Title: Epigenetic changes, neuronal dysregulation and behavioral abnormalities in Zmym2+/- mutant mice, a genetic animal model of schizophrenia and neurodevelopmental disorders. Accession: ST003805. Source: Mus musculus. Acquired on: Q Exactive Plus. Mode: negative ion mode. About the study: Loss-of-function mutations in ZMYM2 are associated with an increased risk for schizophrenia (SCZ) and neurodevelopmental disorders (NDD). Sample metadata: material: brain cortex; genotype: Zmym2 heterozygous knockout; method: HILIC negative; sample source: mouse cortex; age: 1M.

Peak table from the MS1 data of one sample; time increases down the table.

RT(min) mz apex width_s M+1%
5.45 97.988 1.9e5 5 -
5.45 124.988 1.6e5 1 -
5.46 96.976 9.0e5 20 -
5.46 73.030 2.5e5 2 -
5.46 99.972 1.4e5 3 -
5.47 76.970 1.3e6 2 -
5.47 123.992 4.6e5 2 -
5.48 76.970 1.5e6 1 -
5.48 94.981 1.1e6 16 -
5.48 108.996 3.4e5 22 -
5.49 73.030 2.4e5 3 -
5.49 122.976 3.5e5 2 -
5.49 124.988 1.3e5 4 -
5.50 112.052 5.5e5 5 -
5.50 101.024 2.1e5 26 -
5.51 76.970 1.4e6 2 -
5.51 142.999 8.6e5 1 -
5.51 128.035 1.6e5 5 -
5.53 146.966 9.9e5 7 -
5.53 142.999 9.2e5 2 -
5.53 124.999 3.9e5 4 -
5.53 122.976 3.7e5 3 -
5.53 97.988 1.7e5 2 -
5.54 78.966 5.4e5 2 -
5.56 142.999 8.8e5 1 -
5.56 73.030 2.4e5 1 -
5.56 99.009 4.3e5 4 -
5.57 122.976 3.5e5 1 -
5.57 76.970 1.5e6 5 -
5.57 78.966 4.9e5 4 -
5.58 124.999 3.9e5 3 -
5.58 142.999 8.4e5 2 -
5.59 112.052 5.9e5 2 -
5.59 130.088 2.3e5 11 -
5.60 73.030 2.5e5 2 -
5.61 122.976 3.8e5 3 -
5.62 94.981 1.1e6 5 -
5.63 98.972 1.5e6 9 -
5.63 124.999 3.7e5 2 -
5.64 99.009 4.1e5 6 -
5.64 78.966 3.7e5 1 -
5.64 97.988 1.6e5 2 -
5.64 146.966 9.3e5 2 -
5.64 142.999 8.3e5 8 -
5.64 122.976 3.9e5 1 -
5.65 254.961 1.6e5 75 -
5.66 112.052 4.9e5 3 -
5.67 78.966 3.4e5 8 -
5.67 124.008 1.6e5 15 -
5.68 76.970 1.6e6 4 -
5.68 97.988 1.8e5 2 -
5.69 112.052 6.2e5 2 -
5.69 130.087 2.2e5 6 -
5.69 258.039 1.5e5 5 8
5.70 146.966 9.4e5 4 -
5.70 122.976 4.2e5 4 -
5.70 97.988 1.8e5 3 -
5.70 171.007 1.3e5 5 -
5.70 289.116 2.6e5 5 13
5.71 112.052 5.3e5 3 -
5.71 123.992 4.1e5 2 -
5.71 73.030 2.6e5 6 4
5.71 76.970 1.4e6 1 -
5.71 108.996 3.2e5 16 -
5.72 271.105 1.3e5 5 15
5.73 124.999 3.4e5 2 -
5.74 122.976 3.8e5 2 -
5.74 418.068 1.7e5 24 -
5.74 186.974 4.6e5 77 -
5.74 123.992 4.3e5 3 -
5.74 279.567 1.8e5 4 24
5.76 146.966 8.2e5 2 -
5.76 142.999 7.0e5 2 -
5.76 99.009 3.8e5 3 -
5.76 97.988 1.7e5 1 -
5.76 73.030 2.5e5 3 -
5.77 108.996 2.6e5 1 -
5.78 76.970 1.4e6 6 -
5.78 122.976 4.0e5 3 -
5.78 97.988 1.7e5 4 -
5.79 124.999 3.1e5 2 -
5.79 108.996 2.8e5 3 -
5.79 73.030 2.3e5 1 -
5.81 122.976 4.2e5 2 -
5.81 73.030 2.5e5 3 -
5.82 419.065 6.2e5 24 -
5.82 142.999 7.4e5 4 -
5.82 306.077 3.6e5 11 -
5.82 437.075 2.5e5 25 -
5.83 89.024 1.4e6 20 -
5.83 112.052 5.6e5 7 -
5.83 98.972 5.3e5 1 -
5.83 130.087 2.1e5 21 -
5.84 155.947 6.1e5 40 -
5.84 122.976 3.8e5 1 -
5.84 124.999 3.5e5 3 -
5.84 467.036 2.2e5 5 -
5.85 98.972 4.9e5 3 -
5.85 445.054 1.6e6 5 13
5.86 124.999 3.2e5 1 -
5.86 142.999 6.7e5 2 -
5.86 122.976 4.1e5 2 -
5.87 123.992 3.8e5 6 -
5.87 129.020 1.8e5 8 -
5.88 124.999 3.4e5 4 -
5.88 97.988 1.8e5 3 -
5.88 177.040 1.5e5 78 -
5.88 167.998 1.3e5 5 -
5.89 89.024 1.2e6 1 -
5.89 76.970 1.5e6 5 -
5.89 94.981 1.2e6 19 -
5.89 98.972 4.3e5 1 -
5.89 108.996 3.3e5 6 -
5.90 123.992 3.7e5 4 -
5.90 122.976 4.2e5 2 -
5.90 239.017 1.4e5 6 -
5.92 73.030 2.6e5 2 -
5.92 98.972 4.2e5 2 -
5.92 120.013 1.8e5 6 -
5.93 97.988 1.7e5 3 -
5.93 390.255 1.3e5 79 -
5.93 146.966 9.2e5 3 -
5.93 142.999 6.7e5 5 -
5.93 98.972 3.7e5 4 -
5.94 122.976 4.3e5 4 -
5.94 124.999 2.9e5 2 -
5.94 176.043 2.1e5 74 -
5.94 97.988 1.4e5 1 -
5.96 78.966 1.9e5 3 -
5.97 94.981 1.3e6 2 -
5.97 123.992 3.3e5 2 -
5.97 97.988 1.7e5 7 -
5.99 78.959 6.6e5 3 -
5.99 142.999 6.3e5 3 -
5.99 129.020 2.0e5 5 -
6.00 155.947 6.5e5 11 -
6.00 71.014 4.0e5 2 -
6.00 108.996 3.3e5 1 -
6.01 78.966 1.9e5 9 -
6.02 76.970 1.5e6 1 -
6.02 89.024 1.3e6 9 -
6.03 129.019 1.8e5 1 -
6.03 142.999 7.0e5 2 -
6.03 122.976 4.5e5 5 -
6.03 73.030 2.4e5 3 5
6.03 168.963 2.2e5 77 -
6.04 123.992 3.5e5 8 -
6.04 124.999 2.8e5 2 -
6.04 122.985 2.1e5 4 -
6.04 253.021 1.3e5 75 -
6.04 433.297 4.9e5 83 -
6.04 242.080 8.4e5 13 -
6.05 78.959 1.1e6 3 1
6.06 76.970 1.5e6 4 -
6.06 94.981 1.3e6 2 -
6.06 78.959 1.1e6 2 1
6.06 115.004 2.9e5 10 -
6.06 136.937 1.3e5 5 -
6.07 94.981 1.2e6 2 -
6.07 122.976 4.7e5 1 3
6.08 71.014 4.7e5 5 -
6.08 169.047 2.6e5 10 19
6.08 122.985 2.4e5 4 -
6.08 99.009 4.6e5 29 -
6.08 124.999 2.9e5 3 -
6.08 173.958 7.9e5 56 -
6.08 142.999 6.7e5 9 -
6.08 129.020 2.3e5 4 -
6.09 76.970 1.6e6 1 -
6.10 97.988 1.3e5 2 -
6.10 73.030 2.5e5 1 -
6.11 89.024 1.3e6 4 -
6.11 71.014 5.4e5 2 -
6.11 115.004 3.4e5 5 -
6.11 124.999 2.7e5 1 -
6.12 112.052 5.5e5 6 -
6.12 122.976 5.0e5 2 -
6.12 130.087 2.0e5 2 -
6.12 122.985 2.0e5 7 -
6.13 78.959 8.0e5 2 -
6.13 122.976 5.2e5 2 -
6.13 71.014 5.1e5 3 -
6.13 73.030 2.5e5 3 -
6.13 129.020 2.1e5 5 7
6.14 124.999 2.8e5 2 -
6.16 130.088 2.1e5 4 -
6.17 97.988 1.4e5 6 -
6.19 76.970 1.6e6 6 -
6.19 407.282 4.1e5 169 -
6.19 108.996 3.0e5 17 -
6.19 94.981 1.2e6 8 -
6.20 76.970 1.5e6 4 -
6.20 123.992 2.9e5 1 -
6.20 124.999 2.8e5 3 -
6.21 122.976 4.7e5 2 -
6.21 71.014 4.7e5 3 -
6.21 233.925 2.0e5 65 -
6.21 97.988 1.4e5 2 -
6.22 115.004 2.9e5 5 -
6.22 124.999 2.7e5 1 -
6.23 89.024 1.1e6 6 -
6.23 73.030 2.7e5 4 -
6.24 115.004 3.1e5 1 -
6.24 158.912 1.9e5 26 -
6.24 174.962 1.5e5 61 -
6.24 174.955 5.8e5 72 -
6.24 124.999 2.7e5 3 -
6.25 232.925 1.4e6 65 -
6.25 155.947 8.0e5 21 -
6.25 156.944 4.8e5 72 -
6.25 97.988 1.4e5 2 -
6.25 122.976 4.5e5 2 -
6.26 142.999 5.1e5 6 -
6.26 129.020 1.5e5 7 7
6.27 112.052 6.5e5 14 -
6.27 76.970 1.6e6 3 -
6.27 89.025 1.3e6 5 -
6.27 96.976 2.9e5 2 -
6.28 122.976 4.5e5 4 -
6.29 292.892 3.4e5 60 -
6.29 160.912 1.7e5 23 -
6.30 174.041 2.1e5 2 -
6.30 130.088 2.0e5 3 -
6.30 98.972 1.8e5 11 -
6.33 94.981 1.2e6 5 -
6.33 71.014 6.0e5 7 -
6.33 115.004 4.8e5 6 -
6.33 130.051 3.2e5 2 -
6.34 229.083 1.5e5 7 -
6.35 123.992 3.2e5 3 -
6.35 124.999 2.6e5 5 -
6.35 115.004 5.5e5 1 -
6.36 173.958 8.7e5 20 -
6.36 142.999 5.3e5 2 -
6.36 114.020 3.9e5 2 -
6.36 96.976 2.7e5 10 -
6.36 234.922 1.5e5 63 -
6.37 128.035 1.8e5 3 -
6.37 76.970 1.5e6 2 -
6.37 94.981 1.2e6 11 -
6.37 88.040 1.0e6 2 -
6.38 89.025 1.2e6 3 -
6.38 73.030 2.9e5 5 5
6.38 241.060 2.3e5 8 9
6.38 142.999 3.6e5 4 -
6.39 115.004 1.2e6 2 -
6.40 89.024 1.2e6 1 -
6.40 141.017 1.1e6 4 -
6.40 132.030 2.0e5 3 -
6.41 112.041 5.2e5 2 -
6.41 131.054 3.5e5 2 -
6.41 128.035 3.1e5 2 -
6.41 97.988 1.4e5 5 -
6.41 144.067 2.3e5 3 -
6.42 76.970 1.3e6 4 -
6.42 124.999 2.5e5 8 -
6.42 131.054 5.6e5 1 -
6.42 132.030 3.5e5 1 -
6.42 123.992 3.2e5 8 -
6.42 203.068 1.8e5 5 -
6.43 89.024 1.2e6 2 -
6.43 71.014 1.0e6 2 -
6.43 96.993 2.5e5 2 -
6.43 205.072 2.0e5 8 15
6.44 259.019 1.9e5 4 11
6.44 163.986 1.7e5 4 -
6.45 71.014 1.2e6 1 -
6.45 131.054 1.1e6 1 -
6.45 141.017 9.1e5 3 -
6.45 89.024 1.2e6 2 -
6.45 96.993 4.7e5 1 -
6.45 73.030 3.3e5 5 -
6.45 202.073 2.7e5 5 14
6.45 97.988 1.4e5 5 -
6.46 170.046 4.3e5 6 -
6.47 144.067 4.9e5 6 -
6.47 222.015 2.7e5 7 -
6.47 89.024 1.1e6 1 -
6.47 128.036 7.7e5 4 6
6.48 132.030 1.2e6 3 -
6.48 102.056 3.1e5 43 -
6.48 174.034 7.9e5 3 -
6.49 71.014 1.6e6 3 -
6.49 96.993 9.2e5 2 -
6.49 231.063 1.8e5 4 -
6.49 318.988 1.7e5 5 -
6.49 174.033 1.3e6 3 -
6.49 174.029 3.9e5 9 -
6.50 295.967 1.5e5 4 -
6.50 130.046 3.3e5 3 -
6.50 174.060 1.8e5 2 -
6.51 174.114 1.7e5 2 -
6.51 189.052 1.3e5 4 -
6.51 141.017 6.8e5 4 -
6.52 217.989 1.0e6 7 -
6.52 237.989 1.9e5 3 -
6.52 337.043 1.9e5 6 -
6.52 187.098 3.7e5 9 -
6.53 114.024 1.4e5 4 -
6.54 114.016 1.5e5 3 -
6.54 130.057 4.9e5 3 -
6.54 174.066 3.4e5 7 -
6.55 174.053 4.3e5 3 -
6.56 73.030 3.1e5 4 -
6.56 129.019 2.4e5 3 -
6.56 131.048 3.4e5 7 -
6.56 155.010 1.8e5 75 -
6.56 173.484 1.6e5 5 -
6.57 72.009 4.0e5 8 -
6.57 73.116 1.7e5 8 -
6.58 174.262 1.4e6 8 -
6.58 211.997 8.7e5 6 -
6.58 174.267 3.8e5 8 -
6.58 89.038 2.4e5 8 -
6.58 462.957 1.7e5 5 -
6.58 86.025 1.6e5 8 -
6.59 117.008 2.0e5 4 -
6.59 175.038 1.2e6 8 -
6.59 70.030 1.1e6 7 -
6.59 371.072 1.1e6 6 17
6.59 425.002 4.5e5 4 -
6.59 409.028 2.7e5 5 -
6.59 294.000 2.7e5 7 -
6.59 173.082 1.8e5 6 -
6.59 196.023 6.8e5 7 -
6.59 309.974 5.3e5 6 -
6.59 99.045 5.3e5 9 -
6.59 272.009 1.9e5 6 -
6.59 73.116 1.5e5 3 -
6.60 613.143 2.5e5 3 -
6.60 116.072 2.1e5 2 -
6.60 446.983 1.7e5 6 -
6.61 161.046 1.5e6 9 10
6.62 76.970 1.0e6 1 -
6.62 73.029 4.9e5 2 -
6.62 145.051 2.1e5 5 -
6.62 130.058 1.6e5 4 -
6.62 158.912 1.5e5 6 -
6.62 89.024 1.3e6 9 -
6.62 511.329 1.7e5 32 -
6.62 174.116 1.5e5 1 -
6.63 99.009 1.5e5 2 -
6.63 117.019 1.5e6 1 -
6.64 105.019 1.3e5 2 -
6.64 131.035 4.3e5 4 -
6.64 87.045 3.0e5 5 -
6.64 434.300 1.5e5 13 -
6.65 101.024 7.3e5 3 -
6.65 124.999 2.7e5 9 -
6.65 73.030 1.5e6 2 -
6.65 85.030 9.2e5 4 -
6.65 99.009 4.1e5 2 -
6.65 75.009 1.3e5 4 -
6.66 108.996 2.8e5 10 -
6.66 177.041 1.8e5 7 -
6.66 142.999 2.6e5 5 -
6.67 103.040 9.9e5 4 -
6.67 173.009 8.9e5 5 -
6.67 101.024 7.3e5 2 5
6.67 99.009 4.8e5 1 -
6.67 122.976 3.0e5 2 -
6.67 118.023 1.7e5 6 -
6.67 76.970 1.5e6 4 -
6.67 72.993 7.3e5 2 -
6.67 94.981 1.3e6 29 -
6.67 105.019 1.4e5 5 -
6.67 183.024 1.3e5 73 -
6.68 141.017 1.1e6 13 -
6.68 75.009 2.0e5 2 -
6.70 98.972 1.4e5 25 -
6.71 123.992 2.6e5 2 -
6.71 75.009 2.9e5 2 -
6.71 101.024 1.3e5 2 -
6.72 76.970 1.2e6 2 -
6.72 172.986 5.8e5 7 -
6.73 244.971 1.8e5 6 -
6.74 75.009 2.9e5 1 -
6.75 606.075 6.0e5 5 -
6.75 112.052 7.0e5 33 -
6.76 607.079 1.5e5 5 -
6.76 644.032 1.5e5 5 20
6.77 158.912 1.3e5 39 -
6.77 268.947 2.9e5 4 -
6.78 87.009 3.6e5 8 -
6.78 170.970 2.7e5 5 -
6.79 130.087 2.7e5 37 -
6.79 90.028 1.8e5 9 -
6.79 157.014 1.3e5 3 -
6.80 78.959 4.4e5 3 -
6.80 123.992 2.7e5 3 -
6.81 122.976 2.6e5 1 -
6.82 124.999 2.5e5 6 -
6.83 122.976 3.3e5 1 -
6.83 300.050 3.6e5 6 -
6.85 141.017 1.0e6 4 -
6.85 157.014 1.6e5 5 -
6.86 122.976 4.9e5 4 -
6.86 142.999 3.2e5 12 9
6.87 99.009 2.2e5 26 -
6.87 76.970 1.2e6 2 -
